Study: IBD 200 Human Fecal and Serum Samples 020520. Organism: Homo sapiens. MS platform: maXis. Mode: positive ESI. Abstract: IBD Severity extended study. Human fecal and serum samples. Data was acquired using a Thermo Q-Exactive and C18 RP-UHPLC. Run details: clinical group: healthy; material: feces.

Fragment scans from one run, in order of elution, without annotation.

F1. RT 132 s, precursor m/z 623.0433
558.017 (35), 541.009 (14), 540.006 (100), 477.987 (43), 475.994 (23), 455.986 (18), 415.974 (13), 413.976 (14), 393.971 (23), 351.957 (5), 331.954 (10), 289.944 (8)

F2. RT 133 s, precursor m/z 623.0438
559.017 (5), 558.015 (32), 541.006 (13), 540.005 (100), 478.983 (5), 477.987 (34), 475.992 (16), 457.982 (5), 455.986 (15), 415.968 (9), 413.976 (12), 393.971 (19), 351.959 (5), 331.953 (9), 289.941 (4)

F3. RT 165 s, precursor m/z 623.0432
558.017 (25), 541.009 (13), 540.006 (100), 478.990 (5), 477.990 (37), 475.993 (16), 457.984 (4), 455.988 (16), 415.974 (14), 413.981 (10), 395.965 (5), 393.969 (13), 351.960 (4), 331.952 (6), 289.945 (5)

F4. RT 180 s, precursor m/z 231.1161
168.080 (42), 167.072 (17), 158.096 (63), 157.086 (12), 156.080 (21), 155.061 (4), 154.064 (12), 146.060 (7), 144.077 (14), 143.073 (100), 142.064 (8), 130.064 (30), 118.064 (14), 117.057 (6), 116.060 (4), 115.053 (5)

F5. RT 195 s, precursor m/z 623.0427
559.016 (4), 558.018 (26), 541.011 (8), 540.006 (100), 477.988 (36), 475.995 (18), 455.987 (15), 415.971 (11), 413.977 (11), 393.970 (18), 353.957 (5), 351.965 (7), 331.954 (7), 289.945 (6)

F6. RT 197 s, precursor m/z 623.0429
559.021 (5), 558.017 (34), 541.009 (10), 540.006 (100), 478.987 (6), 477.990 (32), 475.994 (16), 457.982 (6), 455.987 (15), 415.972 (14), 413.979 (12), 395.967 (4), 393.969 (20), 351.958 (5), 331.952 (10), 291.939 (5), 289.943 (6), 125.990 (5)

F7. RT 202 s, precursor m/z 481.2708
481.264 (100), 400.105 (5), 383.738 (5), 130.087 (5)

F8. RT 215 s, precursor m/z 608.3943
292.098 (34), 274.095 (30), 180.106 (31), 177.112 (98), 133.084 (100), 89.058 (35)

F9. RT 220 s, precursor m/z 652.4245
421.118 (33), 180.098 (35), 177.116 (42), 133.084 (100)

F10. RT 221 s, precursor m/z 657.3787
315.135 (100)

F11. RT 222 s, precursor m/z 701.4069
699.272 (32), 644.004 (100), 447.187 (39), 153.057 (36)

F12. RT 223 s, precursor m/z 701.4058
553.162 (100), 309.168 (73), 195.108 (71), 168.113 (70)

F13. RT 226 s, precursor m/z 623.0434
558.016 (29), 541.010 (12), 540.006 (100), 478.989 (5), 477.989 (38), 475.995 (17), 455.984 (19), 415.971 (12), 413.977 (14), 393.970 (13), 351.958 (6), 331.953 (7), 125.991 (6)

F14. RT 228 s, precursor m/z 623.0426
559.016 (5), 558.016 (34), 541.007 (11), 540.006 (100), 478.987 (5), 477.990 (38), 475.994 (24), 457.983 (5), 455.989 (18), 415.971 (12), 413.976 (11), 393.969 (22), 391.971 (5), 351.958 (11), 331.954 (11), 290.926 (5)

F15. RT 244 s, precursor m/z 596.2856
472.238 (6), 295.155 (6), 293.096 (14), 292.095 (100), 291.135 (6), 290.131 (9), 274.094 (7), 241.962 (6), 180.103 (24), 137.058 (5)

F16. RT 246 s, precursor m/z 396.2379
351.130 (5), 211.083 (4), 181.105 (11), 180.101 (100), 159.100 (5), 138.092 (13), 126.094 (7), 120.079 (5)

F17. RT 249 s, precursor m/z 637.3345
513.241 (5), 512.237 (14), 470.259 (8), 469.256 (17), 345.176 (28), 344.172 (100), 343.164 (37)

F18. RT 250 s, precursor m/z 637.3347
513.240 (6), 512.238 (12), 470.262 (7), 469.259 (17), 345.175 (21), 344.173 (100), 343.165 (30)

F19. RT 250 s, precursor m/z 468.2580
345.176 (38), 344.173 (100), 343.160 (18), 329.149 (9), 285.157 (6), 271.146 (9), 251.123 (8), 156.074 (13), 152.069 (5), 139.052 (4), 110.071 (14)

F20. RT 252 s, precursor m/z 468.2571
407.219 (5), 346.176 (7), 345.177 (24), 344.175 (100), 343.160 (16), 280.120 (7), 267.120 (6), 235.097 (6), 180.101 (7), 168.101 (7), 162.098 (7), 156.075 (33), 123.042 (8), 110.071 (32)

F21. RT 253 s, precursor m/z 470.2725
468.304 (8), 347.188 (6), 346.184 (29), 345.179 (100), 344.171 (37), 343.167 (6), 285.160 (15), 271.147 (6), 182.092 (12), 180.102 (11), 167.093 (5), 166.085 (23), 156.078 (12), 123.042 (4), 110.071 (25), 83.085 (10)

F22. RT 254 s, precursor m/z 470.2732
468.311 (6), 468.248 (5), 346.182 (18), 345.180 (98), 344.173 (100), 343.165 (12), 303.170 (7), 285.159 (15), 271.142 (6), 182.093 (5), 180.101 (7), 166.085 (23), 156.076 (11), 152.074 (5), 110.070 (12), 83.085 (6)

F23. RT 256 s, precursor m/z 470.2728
346.183 (21), 345.180 (100), 344.172 (9), 285.159 (8), 180.101 (6), 166.086 (8), 126.090 (8), 83.084 (6)

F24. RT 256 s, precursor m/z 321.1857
233.165 (11), 196.096 (11), 179.088 (6), 178.085 (22), 169.106 (6), 168.100 (51), 166.085 (11), 151.093 (9), 150.091 (100), 148.072 (7), 136.075 (73), 134.098 (5), 132.080 (5), 126.091 (38), 122.093 (6), 120.079 (5), 108.080 (78), 83.085 (20)

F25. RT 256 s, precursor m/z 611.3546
594.337 (25), 593.331 (76), 486.266 (7), 470.268 (5), 469.252 (49), 468.249 (100), 466.229 (7), 344.171 (43), 343.165 (19), 329.148 (7), 306.171 (8), 301.156 (10), 300.134 (6), 235.064 (5), 194.082 (8), 180.100 (12), 178.085 (5), 83.085 (6)

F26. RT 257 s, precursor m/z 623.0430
558.016 (34), 541.007 (8), 540.006 (100), 477.990 (48), 475.995 (21), 457.984 (8), 455.988 (15), 415.972 (9), 413.975 (11), 395.968 (5), 393.972 (19), 373.962 (5), 353.956 (5), 351.961 (8), 331.955 (9), 291.939 (5), 269.939 (5)

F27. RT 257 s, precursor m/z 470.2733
347.187 (5), 346.183 (25), 345.180 (100), 344.172 (13), 285.161 (7), 272.152 (6), 180.100 (7), 166.085 (15), 126.089 (5), 83.085 (7)

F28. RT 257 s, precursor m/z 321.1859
261.156 (5), 233.162 (7), 196.095 (12), 194.075 (5), 180.101 (6), 178.086 (15), 168.100 (42), 151.093 (10), 150.090 (98), 148.075 (16), 136.074 (78), 134.096 (7), 133.098 (5), 126.091 (20), 122.099 (8), 109.081 (8), 108.080 (100), 83.085 (35)

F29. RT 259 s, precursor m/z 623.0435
558.018 (28), 541.009 (13), 540.006 (100), 477.990 (38), 475.994 (17), 457.983 (7), 455.989 (16), 415.971 (12), 413.977 (9), 393.969 (18), 353.953 (5), 351.958 (6), 331.952 (6), 289.941 (5)

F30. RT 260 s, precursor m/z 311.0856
245.103 (10), 218.023 (5), 173.057 (10), 157.079 (7), 156.076 (100), 156.011 (29), 155.065 (5), 154.061 (10), 141.053 (9), 127.050 (5), 126.068 (4), 125.058 (8), 109.047 (7), 108.043 (59), 93.053 (4), 92.049 (46), 80.049 (6)

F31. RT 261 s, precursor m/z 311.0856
245.101 (7), 230.076 (4), 218.023 (8), 173.057 (13), 157.078 (8), 156.076 (100), 156.010 (22), 155.067 (6), 154.060 (12), 141.053 (10), 127.049 (5), 125.057 (8), 110.059 (5), 108.043 (68), 92.049 (54), 65.038 (5)

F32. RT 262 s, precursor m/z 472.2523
348.161 (5), 347.159 (12), 303.169 (17), 181.107 (9), 180.101 (100), 168.065 (6), 124.077 (7), 123.041 (5), 83.085 (5)

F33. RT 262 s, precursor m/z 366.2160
305.187 (4), 259.180 (15), 173.136 (13), 172.132 (100), 120.082 (11), 112.112 (5), 91.054 (4), 85.101 (7)

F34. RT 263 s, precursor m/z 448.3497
432.340 (9), 431.335 (32), 430.332 (100), 428.318 (12), 273.221 (5), 128.069 (21)

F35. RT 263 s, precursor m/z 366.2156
305.185 (8), 260.181 (6), 259.183 (9), 231.183 (5), 173.136 (11), 172.132 (100), 154.121 (8), 120.079 (17), 112.111 (11), 91.054 (4), 85.101 (9)

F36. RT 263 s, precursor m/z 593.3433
591.319 (6), 470.258 (5), 469.256 (20), 468.250 (24), 346.176 (4), 345.176 (23), 344.172 (100), 343.163 (65)

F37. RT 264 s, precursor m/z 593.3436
470.259 (5), 469.255 (19), 468.249 (18), 345.175 (26), 344.172 (100), 343.165 (56)

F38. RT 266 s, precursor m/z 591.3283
471.269 (14), 470.264 (100), 469.257 (9), 468.249 (9), 346.182 (5), 345.180 (48), 344.172 (42), 343.165 (22)

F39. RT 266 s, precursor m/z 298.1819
286.164 (21), 285.158 (89), 272.150 (32), 267.152 (13), 213.135 (16), 211.121 (18), 198.116 (13), 194.084 (12), 180.099 (18), 178.085 (10), 167.089 (12), 166.085 (57), 152.070 (37), 136.074 (17), 126.091 (100), 84.088 (18), 83.084 (87)

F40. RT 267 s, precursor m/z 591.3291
471.268 (14), 470.265 (100), 346.183 (5), 345.180 (54), 344.172 (23), 343.165 (12)

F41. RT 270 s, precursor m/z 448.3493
432.336 (5), 431.334 (31), 430.332 (100), 273.220 (4), 255.211 (6), 128.070 (25)

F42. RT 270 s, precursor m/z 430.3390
273.222 (25), 167.008 (13), 161.129 (11), 140.992 (11), 128.069 (100), 126.090 (11), 107.085 (11), 100.074 (18)

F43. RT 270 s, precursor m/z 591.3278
471.272 (16), 470.265 (100), 346.184 (5), 345.180 (52), 344.173 (19), 343.164 (10)

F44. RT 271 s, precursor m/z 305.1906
181.103 (13), 180.101 (100), 163.091 (5), 162.089 (10), 121.088 (18), 120.080 (26)

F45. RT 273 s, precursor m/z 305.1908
181.103 (6), 180.101 (100), 138.089 (5), 122.091 (7), 121.087 (27), 120.078 (14), 107.074 (7)

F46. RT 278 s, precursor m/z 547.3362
547.331 (32), 545.304 (6), 423.242 (13), 422.241 (48), 299.173 (37), 298.165 (100), 297.159 (18), 272.149 (30), 211.056 (6), 180.100 (10)

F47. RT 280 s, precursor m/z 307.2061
247.180 (6), 183.120 (5), 182.116 (47), 180.101 (4), 164.105 (12), 136.111 (6), 126.090 (5), 123.100 (11), 122.095 (100), 119.085 (5), 109.087 (4), 108.079 (6), 105.069 (5), 83.085 (10)

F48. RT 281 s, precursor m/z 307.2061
247.180 (5), 182.117 (42), 164.106 (11), 123.100 (9), 122.095 (100), 109.088 (6), 108.080 (7), 83.085 (6)

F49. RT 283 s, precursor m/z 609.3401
484.271 (13), 483.233 (6), 482.216 (10), 445.230 (5), 359.194 (6), 358.205 (10), 343.161 (6), 315.125 (5), 304.176 (11), 303.168 (51), 301.154 (8), 289.167 (5), 182.109 (6), 182.084 (10), 180.101 (100), 178.078 (5), 124.074 (9)

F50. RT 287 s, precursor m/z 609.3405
484.240 (13), 482.224 (5), 304.174 (7), 303.170 (50), 287.135 (5), 255.056 (5), 181.106 (7), 180.101 (100), 163.073 (7)

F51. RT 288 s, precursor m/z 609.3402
606.342 (6), 485.249 (6), 484.244 (14), 305.180 (8), 304.175 (7), 303.171 (44), 289.157 (5), 182.082 (6), 181.103 (6), 180.101 (100), 164.068 (5), 124.075 (6), 102.064 (5)

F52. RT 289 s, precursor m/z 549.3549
426.274 (13), 425.267 (13), 424.260 (20), 301.188 (31), 300.182 (100), 299.176 (60)

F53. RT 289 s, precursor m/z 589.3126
467.240 (20), 466.236 (100), 465.224 (11), 464.217 (24), 300.135 (4), 299.138 (33), 298.122 (4), 297.121 (6), 180.099 (4)

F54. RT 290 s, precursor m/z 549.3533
426.273 (8), 425.266 (22), 424.259 (12), 301.185 (23), 300.182 (100), 299.175 (49)

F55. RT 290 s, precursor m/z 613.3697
411.220 (4), 370.225 (6), 331.167 (4), 307.173 (4), 305.185 (13), 303.169 (8), 249.148 (5), 182.080 (5), 181.105 (21), 180.101 (100)

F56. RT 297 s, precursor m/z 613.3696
424.825 (5), 387.206 (6), 353.152 (6), 305.185 (16), 267.150 (5), 181.103 (14), 180.101 (100)

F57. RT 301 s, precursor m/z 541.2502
524.226 (11), 523.230 (16), 482.224 (33), 481.222 (100), 463.211 (19), 437.230 (29), 309.124 (11)

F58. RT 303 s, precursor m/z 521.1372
503.391 (6), 353.212 (5), 304.171 (4), 303.170 (27), 224.074 (9), 181.105 (15), 180.101 (100), 147.111 (4), 142.939 (4), 124.074 (13), 121.098 (4), 95.048 (7), 84.081 (6)

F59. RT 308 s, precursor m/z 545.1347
545.127 (4), 328.170 (5), 327.169 (26), 203.085 (14), 202.083 (100), 180.104 (6), 157.080 (5), 148.073 (37)

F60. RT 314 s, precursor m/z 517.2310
397.271 (5), 251.153 (5), 180.101 (4), 142.937 (100)
